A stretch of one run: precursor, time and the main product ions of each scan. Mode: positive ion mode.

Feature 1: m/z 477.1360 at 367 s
mz,intensity
175.1539,9
195.9274,13
252.0516,11
329.6749,10
337.2744,12
339.2935,12
405.1109,14
446.3604,10
462.2973,14
477.1303,100

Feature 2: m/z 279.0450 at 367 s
mz,intensity
201.0457,100
202.0496,9

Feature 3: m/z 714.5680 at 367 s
mz,intensity
304.2639,5
306.2765,3
334.7387,4
337.2726,3
537.8524,3
573.4878,100
574.4922,38
575.5005,34
576.4935,7
660.0157,4

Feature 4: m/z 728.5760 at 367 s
mz,intensity
86.0958,12
87.0974,11
145.0166,7
184.0642,21
184.0750,100
380.1965,8
502.3370,7
575.5028,21
576.5053,8
686.4253,10

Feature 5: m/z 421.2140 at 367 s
mz,intensity
146.9748,11
146.9846,10
171.0419,9
184.0722,9
203.0444,12
221.0507,14
307.1097,11
321.1456,100
322.1420,10
382.0662,12

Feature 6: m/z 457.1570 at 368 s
mz,intensity
165.1635,20
286.1008,17
307.1144,58
337.1831,12
363.1746,40
411.1550,22
414.3721,45
415.3853,100
416.3966,46
425.2603,24

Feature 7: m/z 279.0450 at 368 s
mz,intensity
201.0464,100
202.0502,10
213.8858,6

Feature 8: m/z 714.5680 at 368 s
mz,intensity
333.1518,4
335.1725,6
337.2513,3
502.3058,3
573.4852,100
574.4913,32
575.5028,24
575.5374,4
576.5082,9
577.5182,4

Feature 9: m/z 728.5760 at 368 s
mz,intensity
184.0728,100
335.1650,6
337.1580,6
337.2665,6
502.3186,5
503.3325,6
575.5131,10
589.5172,14
599.4984,8
600.5035,6

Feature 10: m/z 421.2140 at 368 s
mz,intensity
135.1182,55
146.9843,52
183.0430,62
217.1938,85
231.0603,70
308.1216,58
310.2219,72
321.1486,76
322.1495,64
383.1961,100

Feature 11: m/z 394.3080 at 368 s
mz,intensity
95.0849,9
105.0596,15
121.1013,12
131.0877,11
161.1373,28
201.1615,13
203.1797,9
229.0608,10
355.2207,100
356.2248,9

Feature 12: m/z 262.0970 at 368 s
mz,intensity
81.0699,38
147.1117,59
150.0237,33
180.9555,77
193.0518,59
207.0805,71
220.1094,37
221.2238,100
223.9810,28
229.0351,32

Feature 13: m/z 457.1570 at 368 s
mz,intensity
98.0683,24
285.0964,30
286.0966,18
307.1089,53
363.1722,49
394.1858,34
411.1477,24
411.1756,26
414.3811,34
415.3864,100

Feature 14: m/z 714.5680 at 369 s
mz,intensity
176.9647,2
184.0737,6
334.1742,4
335.2534,2
573.4868,100
574.4907,44
575.4987,49
576.4860,4
576.5163,10
673.4396,4

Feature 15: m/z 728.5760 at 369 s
mz,intensity
124.9985,16
184.0730,100
185.0762,11
337.2783,8
502.3352,39
575.5076,18
589.5190,16
599.5212,13
600.5107,5
686.4525,5

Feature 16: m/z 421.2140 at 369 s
mz,intensity
121.1024,46
146.9929,53
220.1693,46
221.0460,45
321.1521,100
322.1380,33
334.1871,44
339.1426,33
341.1534,42
397.6900,35

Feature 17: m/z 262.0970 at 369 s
mz,intensity
111.1111,51
134.9951,100
135.0561,65
149.0215,81
163.1501,60
164.8686,50
175.1462,79
181.9157,50
221.9880,48
248.1635,50

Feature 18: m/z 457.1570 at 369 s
mz,intensity
133.0873,35
257.9071,58
285.0895,88
307.1094,48
311.1098,54
337.1784,63
363.1771,60
411.1578,82
414.3747,90
415.3840,100

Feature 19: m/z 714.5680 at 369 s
mz,intensity
89.0612,3
334.1630,4
335.1600,8
502.3310,7
573.4874,100
574.4882,43
575.4915,20
575.5173,13
576.4996,10
699.4323,2

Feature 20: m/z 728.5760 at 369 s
mz,intensity
86.0931,9
184.0718,100
185.0729,14
335.1583,14
502.3346,19
518.2274,9
575.5010,36
576.5160,17
589.5113,35
687.4478,8

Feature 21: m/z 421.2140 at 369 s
mz,intensity
121.1027,27
124.0798,28
141.0201,23
149.1142,24
158.9758,23
161.1292,68
243.2018,42
246.9702,29
321.1414,100
354.9265,24

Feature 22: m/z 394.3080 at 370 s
mz,intensity
121.1018,66
133.0990,100
161.1363,67
254.8678,99
269.2329,53
299.2744,54
301.2880,79
315.3059,56
333.2167,72
355.2120,74

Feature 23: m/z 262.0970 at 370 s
mz,intensity
81.0743,61
121.1001,100
134.9980,71
147.1166,74
149.0213,55
159.0230,83
173.0730,48
178.9685,53
193.0492,84
207.1341,81

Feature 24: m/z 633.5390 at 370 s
mz,intensity
148.1169,54
177.1249,57
279.2222,78
295.1172,70
309.1042,100
337.2684,92
337.2859,55
340.2864,59
600.4955,59
618.5124,82

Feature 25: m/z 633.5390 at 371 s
mz,intensity
245.2300,36
279.2344,39
309.0985,98
337.2762,100
338.2792,76
339.2780,42
339.2952,42
351.1490,42
353.2721,45
398.7646,69

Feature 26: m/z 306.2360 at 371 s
mz,intensity
55.0526,44
189.1581,79
193.0463,40
196.0788,57
211.0349,69
224.2370,51
227.0282,43
251.0438,43
269.0687,53
287.0808,100

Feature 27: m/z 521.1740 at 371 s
mz,intensity
156.9875,51
184.0655,100
188.9722,44
245.0921,51
265.2671,41
287.8708,88
338.1636,47
441.2151,74
456.1623,54
501.4006,45

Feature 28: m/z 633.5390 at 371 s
mz,intensity
105.0621,35
109.1050,38
133.1016,42
309.1040,57
337.2687,100
337.2851,68
338.2773,82
339.2907,52
429.1125,43
599.4965,54

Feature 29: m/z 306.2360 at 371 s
mz,intensity
95.0881,33
149.0205,47
179.0139,77
184.8811,29
184.8947,87
241.0954,43
251.1901,100
265.0729,52
291.1247,48
303.0933,32

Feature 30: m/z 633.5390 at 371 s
mz,intensity
109.1042,11
149.1323,11
261.2146,30
265.0795,13
337.2708,100
339.2888,20
388.3725,14
587.3855,29
599.5026,25
600.4932,19

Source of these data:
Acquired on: Xevo TQ MS
Run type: blank
Dataset: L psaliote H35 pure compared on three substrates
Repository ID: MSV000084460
